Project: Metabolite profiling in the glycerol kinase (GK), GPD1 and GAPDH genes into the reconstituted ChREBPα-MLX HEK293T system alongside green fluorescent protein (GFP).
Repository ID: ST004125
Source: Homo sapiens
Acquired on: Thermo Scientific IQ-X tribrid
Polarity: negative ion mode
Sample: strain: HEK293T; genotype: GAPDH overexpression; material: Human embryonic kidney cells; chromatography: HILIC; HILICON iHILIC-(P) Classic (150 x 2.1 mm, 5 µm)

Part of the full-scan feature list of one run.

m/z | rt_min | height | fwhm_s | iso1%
203.129 | 2.12 | 1.0e5 | 12 | 11
395.256 | 2.12 | 7.6e4 | 8 | -
105.056 | 2.12 | 7.1e4 | 6 | -
83.050 | 2.12 | 7.0e4 | 11 | -
126.056 | 2.12 | 5.9e4 | 14 | -
121.076 | 2.12 | 4.8e4 | 11 | -
259.075 | 2.12 | 4.0e4 | 6 | -
421.272 | 2.12 | 2.8e4 | 8 | -
313.165 | 2.12 | 2.5e4 | 11 | -
129.058 | 2.12 | 2.4e4 | 14 | -
535.314 | 2.12 | 2.2e4 | 6 | -
96.045 | 2.12 | 1.2e4 | 15 | -
177.077 | 2.15 | 1.5e5 | 12 | -
91.022 | 2.15 | 1.3e5 | 6 | -
98.061 | 2.15 | 8.4e4 | 8 | -
131.035 | 2.15 | 7.2e4 | 14 | -
255.124 | 2.15 | 5.7e4 | 9 | -
178.018 | 2.15 | 5.6e4 | 9 | -
231.135 | 2.15 | 3.5e4 | 15 | -
93.001 | 2.15 | 2.7e4 | 8 | -
125.024 | 2.15 | 2.5e4 | 18 | -
201.124 | 2.15 | 1.8e4 | 20 | -
191.129 | 2.15 | 1.7e4 | 6 | -
253.086 | 2.15 | 1.4e4 | 26 | -
160.044 | 2.15 | 1.2e4 | 6 | -
381.204 | 2.17 | 1.1e5 | 6 | -
227.104 | 2.17 | 1.0e5 | 6 | -
161.082 | 2.17 | 1.0e5 | 8 | -
227.140 | 2.17 | 8.5e4 | 12 | 12
127.004 | 2.17 | 3.0e4 | 5 | -
127.051 | 2.17 | 1.7e4 | 66 | -
233.067 | 2.17 | 1.2e4 | 20 | -
83.014 | 2.17 | 1.2e4 | 31 | -
131.071 | 2.20 | 1.7e5 | 6 | -
251.113 | 2.20 | 1.6e5 | 6 | -
145.087 | 2.20 | 1.4e5 | 8 | -
100.040 | 2.20 | 1.2e5 | 30 | -
243.160 | 2.20 | 1.2e5 | 6 | -
277.018 | 2.20 | 7.7e4 | 5 | -
316.151 | 2.20 | 7.6e4 | 8 | -
174.077 | 2.20 | 7.3e4 | 6 | -
137.036 | 2.20 | 6.2e4 | 6 | -
218.103 | 2.20 | 6.1e4 | 5 | -
161.045 | 2.20 | 5.3e4 | 36 | -
175.097 | 2.20 | 4.4e4 | 6 | -
187.109 | 2.20 | 4.0e4 | 6 | -
155.035 | 2.20 | 2.7e4 | 6 | -
189.040 | 2.20 | 1.9e4 | 9 | -
324.193 | 2.20 | 1.9e4 | 8 | -
284.161 | 2.20 | 1.6e4 | 6 | -
249.098 | 2.20 | 1.4e4 | 17 | -
207.087 | 2.22 | 1.3e5 | 6 | -
204.066 | 2.22 | 1.0e5 | 5 | -
97.029 | 2.22 | 1.0e5 | 8 | -
229.144 | 2.22 | 9.9e4 | 6 | -
189.113 | 2.22 | 6.6e4 | 8 | -
71.050 | 2.22 | 5.8e4 | 5 | -
468.198 | 2.22 | 5.5e4 | 6 | -
217.119 | 2.22 | 4.9e4 | 5 | -
314.172 | 2.22 | 3.4e4 | 8 | -
120.012 | 2.22 | 3.3e4 | 6 | -
102.019 | 2.22 | 3.2e4 | 59 | -
458.342 | 2.22 | 3.2e4 | 6 | -
222.044 | 2.22 | 2.8e4 | 11 | -
105.002 | 2.22 | 2.8e4 | 5 | -
245.114 | 2.22 | 2.5e4 | 6 | -
164.071 | 2.22 | 2.2e4 | 20 | -
138.056 | 2.22 | 1.8e4 | 6 | -
306.076 | 2.22 | 1.7e4 | 8 | -
342.167 | 2.22 | 1.7e4 | 18 | -
105.019 | 2.22 | 1.2e4 | 16 | -
258.144 | 2.22 | 1.2e4 | 15 | -
201.088 | 2.25 | 9.9e4 | 6 | -
191.092 | 2.25 | 2.6e4 | 21 | -
259.061 | 2.25 | 1.9e4 | 11 | -
295.807 | 2.27 | 3.3e4 | 77 | -
95.025 | 2.27 | 1.9e4 | 69 | -
99.020 | 2.27 | 1.7e4 | 63 | -
227.997 | 2.27 | 1.4e4 | 11 | -
91.030 | 2.30 | 1.2e5 | 64 | 5
80.965 | 2.30 | 9.1e4 | 57 | -
140.996 | 2.30 | 6.3e4 | 71 | -
88.988 | 2.30 | 3.5e4 | 27 | -
86.025 | 2.30 | 3.1e4 | 66 | -
147.030 | 2.30 | 2.4e4 | 30 | -
434.214 | 2.30 | 2.3e4 | 13 | -
140.046 | 2.30 | 2.1e4 | 69 | -
127.015 | 2.30 | 1.9e4 | 78 | -
90.010 | 2.30 | 1.6e4 | 65 | -
227.092 | 2.33 | 1.0e5 | 11 | 12
126.031 | 2.33 | 3.2e4 | 72 | -
194.906 | 2.33 | 2.5e4 | 24 | -
148.040 | 2.33 | 2.0e4 | 56 | -
288.085 | 2.33 | 1.6e4 | 36 | -
193.050 | 2.33 | 1.3e4 | 6 | -
123.056 | 2.33 | 1.2e4 | 37 | -
85.004 | 2.35 | 1.0e5 | 51 | -
96.009 | 2.35 | 4.8e4 | 67 | -
172.958 | 2.35 | 1.8e4 | 47 | -
79.957 | 2.35 | 1.7e4 | 23 | -
